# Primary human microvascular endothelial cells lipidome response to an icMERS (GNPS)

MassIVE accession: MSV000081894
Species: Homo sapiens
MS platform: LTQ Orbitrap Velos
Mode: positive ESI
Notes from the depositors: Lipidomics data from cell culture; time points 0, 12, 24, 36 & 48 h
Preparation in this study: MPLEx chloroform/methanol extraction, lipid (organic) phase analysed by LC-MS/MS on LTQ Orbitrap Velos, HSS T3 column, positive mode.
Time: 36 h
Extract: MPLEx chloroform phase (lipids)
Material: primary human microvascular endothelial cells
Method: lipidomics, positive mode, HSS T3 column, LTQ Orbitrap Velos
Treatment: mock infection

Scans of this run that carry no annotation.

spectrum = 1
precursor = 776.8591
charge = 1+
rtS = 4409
    153.1784,1
    155.1602,2
    167.1802,1
    169.2125,2
    181.2321,1
    195.1636,2
    197.2136,2
    211.2459,2
    225.2294,2
    253.2669,1
    370.4136,4
    520.6447,2
    650.9536,1
    741.9111,1
    758.3930,8
    759.7657,100
    760.4447,2
END

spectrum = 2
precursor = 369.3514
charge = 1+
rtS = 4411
    95.0855,5
    97.1011,2
    107.0855,1
    109.1013,6
    111.1171,2
    119.0857,1
    121.1015,3
    123.1170,3
    133.1015,3
    135.1171,11
    137.1329,2
    147.1172,13
    149.1329,5
    161.1329,14
    163.1485,3
    165.1642,2
    175.1486,6
    177.1642,1
    189.1643,4
    193.1953,2
    201.1640,2
    203.1797,4
    205.1954,2
    215.1800,5
    217.1957,2
    219.2111,2
    229.1959,3
    233.2270,4
    243.2113,6
    247.2428,3
    257.2270,4
    259.2425,5
    273.2579,4
    287.2742,4
    313.2896,1
    369.3523,100
END

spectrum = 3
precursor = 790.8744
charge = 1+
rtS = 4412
    296.3318,1
    506.5678,1
    520.5832,1
    534.5992,13
    535.6019,5
    538.5934,1
    562.6298,1
    772.8665,4
    773.8698,2
    790.8765,100
END

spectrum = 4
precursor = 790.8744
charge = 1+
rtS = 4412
    534.6722,86
    535.6802,17
    562.7341,7
    773.0061,100
    773.9627,35
END

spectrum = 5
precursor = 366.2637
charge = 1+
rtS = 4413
    91.8626,5
    100.1127,4
    155.0925,4
    174.1043,5
    197.0602,100
    237.1060,5
    241.7837,6
    366.2650,23
END

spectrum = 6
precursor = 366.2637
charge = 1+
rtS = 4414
    83.1069,14
    97.0917,23
    100.0885,4
    138.9889,7
    142.1626,11
    145.1245,9
    146.9305,5
    149.1553,6
    163.0479,10
    192.2235,11
    196.0968,10
    197.0515,13
    203.2609,6
    226.2699,9
    228.1322,8
    235.2067,30
    245.2689,8
    252.1775,5
    254.2590,21
    260.2551,6
    264.2558,5
    279.0730,17
    283.2413,7
    288.0398,5
    296.1855,5
    302.1832,14
    305.2853,16
    306.3510,10
    307.2029,6
    308.3357,29
    309.1118,68
    311.3232,12
    324.0734,8
    325.1807,4
    339.9908,58
    348.2663,100
END

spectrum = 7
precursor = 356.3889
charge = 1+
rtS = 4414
    286.3551,2
    296.2754,2
    338.3876,100
    339.3726,15
END

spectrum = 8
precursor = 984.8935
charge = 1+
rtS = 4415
    317.3002,1
    345.3008,1
    395.3760,1
    573.4980,1
    575.6343,1
    577.5386,6
    579.6183,2
    599.5569,12
    601.5597,10
    603.5982,5
    605.6136,19
    616.7500,1
    627.5984,2
    629.6049,23
    631.6868,3
    633.6544,16
    655.6110,4
    657.6204,18
    659.6571,8
    661.6447,11
    683.6473,27
    684.3350,1
    685.6617,35
    687.6864,33
    689.7233,2
    711.7135,11
    713.7058,7
    715.6861,9
    739.7498,1
    949.3502,2
    949.9983,18
    966.4518,1
    967.3232,9
    967.9503,100
END

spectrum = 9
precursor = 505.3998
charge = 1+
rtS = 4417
    111.1127,4
    123.1618,16
    126.1000,14
    149.1472,3
    165.2079,5
    175.2238,5
    191.1624,5
    225.2069,9
    235.1452,5
    252.9938,13
    254.2791,8
    282.9177,4
    296.3338,8
    306.2308,4
    311.2096,5
    321.0186,5
    351.3237,7
    369.2605,4
    371.3495,7
    379.4047,9
    393.2827,3
    397.1007,8
    407.6646,8
    421.4133,6
    435.2703,4
    444.9486,4
    446.4290,4
    447.3825,13
    449.2755,11
    459.5603,6
    461.3916,3
    463.4067,4
    478.5651,5
    486.3374,7
    487.5635,100
    488.5594,3
END

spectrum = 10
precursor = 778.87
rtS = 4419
    197.2194,1
    198.2184,1
    203.2039,1
    209.1712,1
    354.3901,1
    356.4313,11
    371.3930,5
    389.4320,1
    390.2878,2
    392.4653,3
    418.2625,2
    478.5396,2
    479.4897,1
    493.3553,2
    507.5309,1
    535.6037,1
    731.6487,2
    743.6957,18
    759.8217,7
    760.9184,22
    761.8320,100
END

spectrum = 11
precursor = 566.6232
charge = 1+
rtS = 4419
    160.1700,1
    268.3005,2
    272.2955,4
    282.3159,100
    286.3109,6
    300.3265,9
    310.3474,1
    328.3578,1
    338.3791,1
    352.3946,2
    394.4413,2
    436.4882,18
    438.5034,2
    478.5356,6
    566.6221,14
END

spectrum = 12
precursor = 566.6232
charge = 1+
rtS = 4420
    244.2942,1
    272.2888,7
    282.3125,100
    286.2987,11
    300.3009,21
    310.3311,3
    328.3435,3
    338.4174,1
    352.4010,3
    354.3996,2
    370.3983,1
    394.4558,4
    396.4661,2
    412.4620,1
    436.5040,47
    437.2328,1
    438.5219,5
    454.5074,2
    478.5667,17
    496.5499,2
    510.6054,2
    520.6053,2
    548.6160,4
END

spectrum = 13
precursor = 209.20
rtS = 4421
    139.0734,9
    149.0434,100
    167.0442,54
    191.0517,83
END

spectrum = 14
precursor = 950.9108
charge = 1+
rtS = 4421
    95.0854,11
    97.1010,7
    99.0806,2
    107.0860,1
    109.1012,12
    111.1170,5
    121.1014,2
    123.1169,9
    135.1170,1
    137.1326,4
    149.0593,1
    151.1484,3
    165.1636,1
    189.1279,2
    193.0856,2
    249.2583,3
    311.2945,7
    312.2993,3
    313.2590,1
    365.3408,1
    383.3515,8
    594.5546,2
    595.5621,2
    634.5820,2
    635.5890,4
    637.7092,1
    647.5872,2
    648.5993,6
    649.6131,100
    650.6188,2
    651.6151,3
    665.6306,3
    676.6313,3
    677.6368,3
    894.7860,2
    932.9280,2
END

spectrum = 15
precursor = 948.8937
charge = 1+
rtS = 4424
    592.6600,1
    593.6522,6
    619.6904,1
    620.7383,1
    621.7271,2
    633.7092,14
    647.6982,100
    648.8073,7
    649.7239,48
    650.6885,1
    661.7932,1
    664.7658,3
    675.7662,8
    676.7739,3
    677.7515,3
    689.7814,1
    931.1278,2
    932.1091,3
END

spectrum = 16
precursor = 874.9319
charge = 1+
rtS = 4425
    575.5635,6
    576.9400,1
    577.6378,4
    590.7258,1
    601.6097,4
    603.6152,2
    782.0194,2
    801.0071,3
    821.9702,14
    839.1163,4
    839.9948,100
    856.0308,2
    857.1166,15
    857.9973,24
END

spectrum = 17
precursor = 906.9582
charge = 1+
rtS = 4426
    328.2935,1
    521.5978,3
    549.5784,1
    551.6491,3
    577.5027,8
    578.6481,2
    579.5756,6
    605.5594,100
    606.7584,6
    607.6027,42
    621.7472,1
    633.6818,17
    635.6985,15
    647.7193,2
    649.7001,3
    661.7527,6
    663.7259,5
    675.7472,1
    782.0194,1
    800.0057,1
    819.0424,1
    824.0296,2
    836.0630,2
    842.1005,4
    844.0303,3
    854.1121,4
    856.0840,2
    871.1381,1
    872.0601,6
    888.0955,2
    889.0387,11
    889.9116,8
END

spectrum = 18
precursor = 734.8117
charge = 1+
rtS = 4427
    97.1011,3
    111.1167,3
    123.1169,1
    125.0001,2
    125.1335,2
    126.0329,1
    166.1517,1
    184.0736,100
    282.3163,2
    300.3269,2
    310.3469,3
    338.3787,7
    354.3738,8
    356.3888,21
    481.1933,1
    534.5633,2
    580.5977,2
    591.0179,1
    592.6440,2
    677.0225,2
    688.7734,4
    701.9169,1
    734.8170,24
END

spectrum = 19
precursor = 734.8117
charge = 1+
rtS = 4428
    181.2092,1
    184.0551,9
    300.3502,2
    324.3683,1
    354.3924,2
    356.4417,10
    538.4835,1
    562.6831,1
    580.7325,3
    610.7772,2
    674.9766,1
    688.8071,6
    716.7080,14
    717.8199,100
    734.8201,22
END

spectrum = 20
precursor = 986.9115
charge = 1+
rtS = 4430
    575.5610,1
    577.5672,3
    603.6014,29
    605.6207,2
    631.6418,62
    659.6649,81
    660.3992,2
    661.7076,1
    685.7010,3
    687.6890,100
    688.3835,2
    713.7062,4
    715.7238,25
    952.0823,3
    969.9427,38
    986.9186,2
END

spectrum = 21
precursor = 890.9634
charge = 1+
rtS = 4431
    534.5839,2
    535.6111,2
    549.6082,2
    563.5490,3
    565.6654,2
    566.7022,3
    567.8806,2
    577.6209,2
    589.6064,2
    590.6716,2
    591.5607,17
    593.5748,2
    594.7814,3
    603.6427,3
    605.5145,5
    606.7241,2
    617.6960,5
    619.8098,4
    621.6759,2
    622.7969,3
    639.3473,2
    645.7414,2
    793.8634,2
    815.1542,4
    816.0187,5
    828.0579,2
    830.8157,1
    834.9069,2
    835.8739,2
    837.9587,24
    847.1588,1
    854.3709,2
    855.9567,77
    872.1838,7
    873.0823,39
    873.9985,100
END

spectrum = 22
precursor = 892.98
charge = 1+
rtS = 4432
    95.0846,6
    97.1008,18
    101.0008,5
    109.1014,12
    109.9255,6
    111.1168,8
    123.1167,10
    125.0961,8
    143.1070,12
    184.0729,12
    356.3884,16
    570.7124,6
    642.0079,7
    735.7958,7
    766.7778,5
    791.2358,6
    797.7546,6
    823.8898,5
    837.7304,10
    880.4720,6
    892.9870,100
END

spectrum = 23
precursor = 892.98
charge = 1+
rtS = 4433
    479.6696,1
    591.7072,2
    593.7623,2
    605.7747,2
    619.6671,2
    621.6703,1
    837.0501,1
    837.9971,5
    840.1533,1
    844.1396,1
    857.0454,14
    858.0510,13
    875.0579,100
    876.1121,8
END

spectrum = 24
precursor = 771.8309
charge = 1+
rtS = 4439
    165.0987,4
    179.2268,3
    193.1699,3
    295.2659,5
    309.3795,5
    323.2902,4
    337.3414,4
    351.3930,5
    365.4034,8
    393.4271,8
    407.4096,6
    421.4424,6
    435.4824,9
    463.4922,8
    477.6644,8
    505.4910,10
    519.5626,9
    533.6525,10
    547.6945,8
    561.6098,11
    575.7041,11
    589.5998,13
    603.7662,11
    617.7236,11
    631.8001,14
    645.7228,12
    655.8926,3
    659.8181,9
    669.7476,3
    673.8118,10
    687.7173,12
    701.8197,13
    715.8127,12
    744.8864,4
    753.8298,100
    754.7089,3
END

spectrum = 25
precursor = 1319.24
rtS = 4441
    570.5856,6
    630.5746,12
    665.4848,5
    666.5647,8
    692.7339,60
    694.6464,10
    707.7618,12
    708.7911,14
    710.7675,6
    711.7592,7
    732.8060,10
    736.8693,25
    899.1949,9
    909.9351,7
    932.9892,5
    951.0718,6
    963.1226,10
    1058.6437,11
    1063.2705,8
    1066.2274,11
    1071.0804,8
    1079.1270,7
    1165.4490,10
    1173.0331,7
    1188.6282,6
    1207.5422,5
    1219.9934,6
    1243.6152,8
    1259.3745,16
    1260.3142,13
    1261.4688,19
    1273.5541,11
    1283.2218,10
    1291.7831,7
    1301.1903,100
    1302.3767,18
END

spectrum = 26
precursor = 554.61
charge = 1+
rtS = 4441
    117.9776,1
    254.1344,1
    269.3045,2
    282.3158,4
    283.3190,7
    284.1406,1
    284.3224,2
    296.3313,19
    297.3350,25
    298.3387,5
    298.8561,1
    300.3256,2
    301.3294,2
    339.3827,2
    340.3842,1
    356.3901,10
    357.3923,41
    358.3958,33
    413.6631,1
    419.9243,1
    427.0427,1
    430.4657,1
    460.8357,1
    475.6721,1
    522.5917,1
    535.6014,15
    536.6058,5
    554.6157,100
END

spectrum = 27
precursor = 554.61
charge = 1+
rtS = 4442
    282.3549,1
    358.4139,100
    400.4845,2
    521.7591,2
    535.6633,5
    536.6349,2
END

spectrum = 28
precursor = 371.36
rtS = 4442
    135.1175,1
    147.1177,1
    148.1204,1
    150.1361,1
    161.1324,1
    162.1362,1
    163.1386,1
    176.1519,1
    190.1682,1
    204.1838,1
    216.1830,1
    244.2132,1
    245.2206,1
    258.2300,1
    260.2463,1
    261.2473,1
    274.2603,1
    315.2972,1
    371.3586,100
END

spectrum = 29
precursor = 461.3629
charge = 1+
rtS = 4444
    99.0972,47
    113.1355,5
    141.1361,85
    149.0279,13
    155.1278,64
    166.9900,4
    209.1259,1
    286.7652,1
    288.2086,8
    289.1653,100
    303.1439,73
    307.2621,43
    321.3352,41
    401.2766,1
    433.2018,2
    443.4154,10
    444.3619,2
END

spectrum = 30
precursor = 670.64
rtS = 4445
    151.1442,12
    166.1537,9
    221.0916,10
    255.2825,8
    293.0835,9
    296.3709,28
    370.4225,36
    371.4209,18
    376.4277,9
    383.4006,11
    389.4413,10
    395.8651,8
    397.3389,15
    438.4168,12
    439.4495,11
    453.4445,13
    472.3943,8
    496.5789,8
    509.7147,10
    523.5876,62
    543.6146,18
    552.4446,19
    553.7693,32
    555.3949,17
    556.5412,15
    565.4880,8
    614.1239,16
    614.8218,8
    628.7892,17
    634.6837,26
    635.4380,44
    641.5477,10
    651.9970,16
    652.6877,97
    653.5303,100
    664.3576,8
END

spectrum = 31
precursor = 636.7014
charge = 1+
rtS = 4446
    324.3741,17
    618.7825,100
    619.7507,29
END

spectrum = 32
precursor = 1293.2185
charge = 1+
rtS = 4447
    577.2896,14
    644.3373,10
    666.4113,19
    667.6638,27
    787.4738,14
    789.4993,25
    851.3356,10
    883.9020,11
    918.6378,9
    956.8470,14
    1039.9373,60
    1040.8940,34
    1041.6842,96
    1042.7380,100
    1048.3319,13
    1059.7719,54
    1060.7032,25
    1063.3970,10
    1081.7913,39
    1082.8628,33
    1084.2610,18
    1096.2146,16
    1097.2596,17
    1099.2058,14
    1130.1121,11
    1178.0377,19
    1205.4161,11
    1209.9587,15
    1218.0377,15
    1233.3727,12
    1234.1328,11
    1236.1001,14
    1247.7581,14
    1252.5045,11
    1259.4198,18
    1275.9956,88
END

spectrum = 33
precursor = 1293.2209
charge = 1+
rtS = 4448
    638.5264,6
    647.4960,6
    666.5435,8
    681.6937,7
    789.5393,12
    925.2062,10
    955.8679,8
    1025.1790,6
    1039.9115,27
    1040.8522,8
    1041.8480,64
    1059.7827,8
    1081.8489,27
    1083.9022,6
    1098.0365,10
    1112.0292,11
    1113.8859,6
    1124.7478,9
    1125.8859,9
    1191.3324,13
    1195.6284,22
    1203.3152,6
    1218.5363,8
    1224.1022,7
    1230.3207,8
    1231.3889,12
    1232.3401,13
    1233.5043,7
    1234.2126,6
    1235.3049,10
    1236.4401,12
    1247.5996,10
    1256.4568,9
    1275.3829,100
    1276.3329,13
    1283.6609,8
END

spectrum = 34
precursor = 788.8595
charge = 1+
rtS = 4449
    184.0772,13
    193.1657,2
    207.0744,1
    284.2391,6
    340.4079,3
    354.4224,2
    464.2125,2
    506.2042,1
    520.6722,2
    536.7521,2
    603.6212,4
    647.6623,2
    673.7556,1
    690.8955,2
    714.8512,1
    728.8470,2
    730.0239,1
    730.8748,1
    744.9728,1
    752.9280,4
    753.9381,17
    758.0309,3
    758.9761,1
    760.0087,1
    769.9034,4
    770.8824,39
    771.8667,100
    773.9181,1
END

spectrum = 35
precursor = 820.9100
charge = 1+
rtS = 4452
    507.7283,7
    535.7603,7
    562.7922,9
    563.7708,22
    564.7697,5
    591.8552,9
    802.1033,100
    803.0975,30
END

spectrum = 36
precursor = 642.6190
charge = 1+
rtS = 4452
    95.0847,92
    110.9719,90
    123.0635,74
    287.3443,82
    364.7386,75
    392.8055,100
    499.0472,79
    583.9624,72
    604.7323,77
    630.0626,95
END

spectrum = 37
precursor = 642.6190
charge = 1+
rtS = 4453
    266.3312,12
    268.2812,15
    340.1198,28
    341.2370,24
    360.2684,4
    369.3883,8
    404.4690,6
    426.4367,5
    441.5136,7
    449.3817,9
    453.4647,15
    467.4287,12
    492.3651,6
    495.6520,12
    500.7057,8
    506.4742,5
    510.3989,7
    519.0391,7
    524.5414,6
    530.4125,19
    532.7955,8
    544.5912,12
    555.4897,9
    563.2750,6
    579.9112,5
    582.2850,9
    584.7230,11
    586.7604,18
    600.0534,10
    606.8212,41
    607.6100,14
    619.1558,5
    623.2115,9
    624.6920,100
    625.5325,68
    626.4675,9
END

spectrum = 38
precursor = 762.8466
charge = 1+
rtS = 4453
    97.1011,1
    125.0000,2
    131.0048,1
    158.8707,1
    167.8149,1
    184.0737,82
    185.0773,7
    186.0782,4
    223.8244,1
    258.2804,1
    282.3159,4
    292.8562,1
    296.2978,2
    296.3304,2
    298.3125,2
    300.3264,17
    327.6866,1
    328.3596,2
    338.3792,7
    340.3419,1
    352.3568,3
    354.3731,3
    356.3896,9
    392.4832,1
    405.3040,1
    420.4293,1
    453.4910,1
    506.5700,2
    575.4626,1
    590.6270,4
    592.6447,1
    608.6331,5
    635.2042,1
    716.8016,3
    744.8376,2
    762.8441,100
END

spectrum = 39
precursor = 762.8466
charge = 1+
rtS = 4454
    184.0339,12
    185.1129,2
    301.3536,2
    310.7152,2
    354.3797,3
    356.4037,10
    440.4602,4
    465.6544,2
    482.4828,2
    506.5999,3
    507.5798,4
    520.6605,2
    524.6336,9
    534.6855,2
    535.7263,2
    549.2643,2
    552.6700,2
    562.7670,2
    564.7054,3
    566.6824,2
    577.5145,3
    590.6461,15
    591.8113,3
    608.6553,14
    664.2718,2
    674.7212,5
    690.8078,2
    702.8541,3
    716.9636,9
    718.9665,2
    726.9437,3
    727.9653,2
    728.8071,4
    730.9422,4
    744.9828,39
    745.8823,100
END

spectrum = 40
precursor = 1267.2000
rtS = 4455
    502.5936,8
    592.0655,11
    638.5537,14
    664.7690,14
    681.6834,7
    708.7711,12
    721.7740,7
    734.6647,9
    756.8660,8
    758.8984,9
    900.5703,7
    981.7668,16
    1004.0645,9
    1010.9829,8
    1014.3497,22
    1031.8691,7
    1072.2028,18
    1080.6753,10
    1098.0739,8
    1146.2959,7
    1158.8669,12
    1171.9856,16
    1193.3046,7
    1202.1104,15
    1205.3098,7
    1207.3334,12
    1208.5839,7
    1211.0984,13
    1214.2430,12
    1223.2880,13
    1231.2244,25
    1236.7947,8
    1248.8723,10
    1249.4905,100
    1250.4867,63
    1257.7969,8
END
